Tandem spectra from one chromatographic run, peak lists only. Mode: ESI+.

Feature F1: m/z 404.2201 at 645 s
387.3308|76, 386.3143|135, 376.9288|43, 376.3057|999, 332.3080|43
302.2405|91

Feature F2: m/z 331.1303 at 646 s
314.2258|51, 313.2015|586, 303.2058|67, 301.1555|48, 299.1361|50
285.2116|61, 283.2491|30, 275.0309|999, 273.2516|70, 271.2636|74
255.0832|40, 253.0634|99, 247.1967|63, 243.0244|35, 235.2468|32
231.1399|387, 227.0896|110, 209.1074|123, 203.2115|45, 181.0643|48
174.9718|459, 149.0754|107, 140.1025|43, 83.1106|44

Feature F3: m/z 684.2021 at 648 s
475.0016|57, 429.0872|353, 418.9944|73, 400.9833|106, 359.0272|999
355.0682|597, 341.0165|491, 299.0608|175, 295.0995|30, 285.0086|198
281.0501|103, 239.0938|190, 225.0419|287, 223.0628|64, 221.0832|305
167.0546|94, 149.0443|270

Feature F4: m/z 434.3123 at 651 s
425.4599|112, 418.0559|60, 417.2516|643, 416.3539|999, 415.4004|83
402.3159|133, 399.3075|233, 398.3415|107, 392.2842|309, 390.3099|145
389.2544|426, 388.2958|215, 376.3461|735, 374.2219|159, 371.2803|88
370.3782|52, 350.2491|90, 334.9083|79, 325.0414|154, 323.8636|102
322.9596|678, 321.9975|263, 320.9962|241, 320.0642|83, 271.2404|67
210.9625|58, 166.2129|56, 165.1443|68

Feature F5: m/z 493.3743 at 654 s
476.4241|63, 475.3642|113, 461.3093|31, 435.3982|78, 433.3680|40
392.2601|999, 381.3031|190, 380.3423|203, 102.1113|607

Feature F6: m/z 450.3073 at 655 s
433.4697|84, 393.3287|584, 392.3287|999, 391.2859|47

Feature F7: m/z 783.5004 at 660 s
774.9482|54, 766.4702|105, 765.3838|367, 751.5646|145, 748.3972|89
747.4237|47, 738.3342|40, 730.5430|43, 725.6171|36, 723.3140|73
719.6445|34, 716.5449|37, 702.8883|37, 696.7421|39, 675.7592|34
674.4648|42, 666.0959|58, 651.4252|42, 627.4817|34, 598.5580|113
557.5112|48, 529.5423|40, 528.3096|37, 455.3835|41, 393.2156|47
392.2971|999, 391.2703|62, 374.3698|81

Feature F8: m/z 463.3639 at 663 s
460.4072|31, 446.1851|32, 445.2961|38, 407.1006|999, 376.2589|817
361.1239|37, 351.0392|283, 275.0070|520, 221.1498|46, 149.0596|60
147.1165|66, 140.1447|35, 123.1167|48, 106.8889|39

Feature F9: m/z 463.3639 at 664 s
446.2082|418, 445.3495|254, 431.3749|101, 417.3568|43, 407.1389|999
405.3003|56, 399.3471|45, 376.3111|482

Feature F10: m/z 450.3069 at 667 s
450.3022|53, 392.2529|999, 374.2425|355, 308.1961|537

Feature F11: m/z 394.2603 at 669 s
394.2598|443, 376.2488|650, 374.2401|81, 310.2017|999, 309.1990|506
308.1927|159, 284.1242|35, 275.2645|43, 121.9966|40, 106.8946|38
94.9830|34

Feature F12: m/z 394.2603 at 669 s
376.2890|999, 375.2848|733, 374.3555|49, 310.1866|99, 309.2205|106
308.1915|34

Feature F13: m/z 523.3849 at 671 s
506.3360|128, 505.2673|553, 504.3263|44, 491.3729|161, 479.3434|33
478.5242|33, 465.4340|162, 463.2705|133, 461.9650|65, 447.2466|31
445.3994|35, 436.4354|144, 435.2875|60, 421.4839|59, 419.3658|34
394.4117|37, 393.3075|70, 392.3951|52, 132.0665|999

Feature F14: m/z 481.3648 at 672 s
481.3635|999, 425.1314|445, 360.1930|398, 345.1604|530, 306.1747|388
264.1456|459, 255.1798|431, 231.9335|445, 200.0216|430, 130.9327|447
106.8917|456, 91.8640|422

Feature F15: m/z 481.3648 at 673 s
463.2935|110, 445.3677|37, 423.3769|32, 421.1787|47, 394.2577|999
393.2677|704, 392.2999|150

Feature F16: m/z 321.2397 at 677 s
303.2679|177, 291.3015|30, 251.1960|999, 245.2767|40, 221.1706|179

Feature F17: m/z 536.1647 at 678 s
415.0353|471, 359.0274|163, 344.9752|209, 341.0167|84, 326.9647|55
299.0609|999, 281.0504|629, 239.0941|66, 225.0422|36, 223.0628|106
221.0835|100, 167.0550|154, 149.0444|498, 147.0652|34

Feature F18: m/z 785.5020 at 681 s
662.9150|31, 600.5016|117, 578.5185|265, 541.8375|33, 309.1775|35
227.1990|193, 209.0010|101, 207.9972|999, 199.1684|300, 184.0717|96
143.0709|38, 138.1256|33, 133.0856|165, 120.9661|77, 106.8898|43
99.0441|35

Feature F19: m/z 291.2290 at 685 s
291.2282|277, 221.1504|999, 151.0723|101

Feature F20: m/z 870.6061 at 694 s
862.2892|165, 861.5836|524, 854.1550|218, 853.3719|170, 852.6367|343
841.0018|164, 838.5111|142, 835.8137|114, 829.0537|161, 811.6346|116
810.7085|239, 808.6713|162, 805.7257|265, 803.5867|500, 794.8606|113
786.5627|154, 785.6515|123, 783.5822|345, 772.7701|139, 754.5197|124
752.4929|121, 685.7570|999, 640.6025|139, 620.5345|142, 586.4138|208
565.6849|164, 559.3726|147, 418.7357|134

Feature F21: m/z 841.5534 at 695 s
824.6979|581, 823.7117|82, 809.3702|45, 806.6118|154, 805.9042|30
765.6049|83, 756.9664|34, 754.9435|91, 753.5516|44, 751.5277|40
674.6389|49, 656.6425|999, 630.3530|34, 629.5607|30, 586.7635|48
507.3471|38, 397.2923|36

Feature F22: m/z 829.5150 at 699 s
821.7246|389, 821.0970|714, 812.8645|999, 811.7284|295, 799.1527|182
798.3523|69, 797.5302|297, 793.5862|74, 790.3975|84, 769.6335|68
768.2692|109, 753.6058|98, 746.9520|120, 742.6890|569, 741.5541|178
716.5172|114, 713.5681|87, 683.4603|88, 679.8582|141, 669.2402|67
657.7179|105, 644.7231|141, 569.6375|84, 545.1625|94, 470.4187|98
451.2701|70, 227.1864|189, 223.9883|181

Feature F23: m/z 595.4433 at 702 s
586.8748|44, 578.3423|84, 577.3333|277, 563.4543|72, 551.4189|40
537.4893|88, 536.3787|52, 535.4371|599, 533.4324|45, 523.4162|30
519.3966|40, 507.2726|56, 465.3349|41, 425.4331|32, 423.3537|38
392.3992|50, 204.1455|978, 144.0632|999

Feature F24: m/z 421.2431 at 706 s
403.3822|78, 376.3328|409, 375.3602|98, 337.2424|157, 320.1492|44
319.2499|999

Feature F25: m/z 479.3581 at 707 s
392.2531|999, 374.2427|359, 308.1957|602

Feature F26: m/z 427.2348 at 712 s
418.9194|33, 410.2935|399, 409.3105|495, 395.2920|114, 392.3686|50
391.3983|72, 382.2836|39, 381.4217|75, 369.2275|61, 367.1952|116
353.2952|76, 342.0683|64, 341.1393|329, 339.3486|36, 325.3566|39
321.2302|48, 315.3228|512, 297.2752|148, 295.2144|51, 291.2964|41
287.2016|241, 269.1792|999, 203.1507|69, 193.0811|76, 185.1375|226
181.1074|44, 140.0665|88, 129.0279|128

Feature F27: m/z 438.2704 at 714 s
393.2563|999, 392.2520|118, 375.2467|549, 374.2424|36, 338.2313|550
337.1781|30, 309.1994|651, 308.1956|238, 298.2009|223, 291.1941|81
96.0806|84

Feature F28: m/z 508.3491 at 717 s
490.9453|442, 489.9482|155, 428.9951|74, 413.8859|70, 358.1564|72
345.0108|84, 313.7764|69, 309.2042|90, 291.1936|87, 259.7215|58
242.9323|108, 223.1320|999, 222.8690|63, 175.9467|151, 173.0948|150
135.0800|262, 123.0802|78, 116.9605|64, 105.0455|53, 103.0769|62
97.0649|85

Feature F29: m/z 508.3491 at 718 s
491.3625|999, 490.3715|165, 448.3311|40, 421.3621|65, 223.1283|153

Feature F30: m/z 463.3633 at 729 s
454.9381|201, 446.2018|999, 445.3442|714, 444.3043|34, 435.2685|53
431.2336|312, 427.4473|88, 421.2674|39, 417.3856|56, 407.2083|85
405.3259|118, 404.1920|57, 403.2794|137, 401.4081|33, 399.1929|35
393.3464|35, 390.2842|161, 387.3158|37, 386.2805|42, 385.3200|37
376.2679|830, 375.0389|86, 361.1625|39, 351.2540|130, 349.2409|45
335.2916|52, 251.1197|43, 123.0747|34

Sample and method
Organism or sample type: Homo sapiens
Instrument: LTQ Orbitrap Velos
Sample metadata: method: lipidomics LC-MS/MS, HSST3 column, positive mode; treatment: mock infection (control); time: 12 h; material: primary lung fibroblasts
Data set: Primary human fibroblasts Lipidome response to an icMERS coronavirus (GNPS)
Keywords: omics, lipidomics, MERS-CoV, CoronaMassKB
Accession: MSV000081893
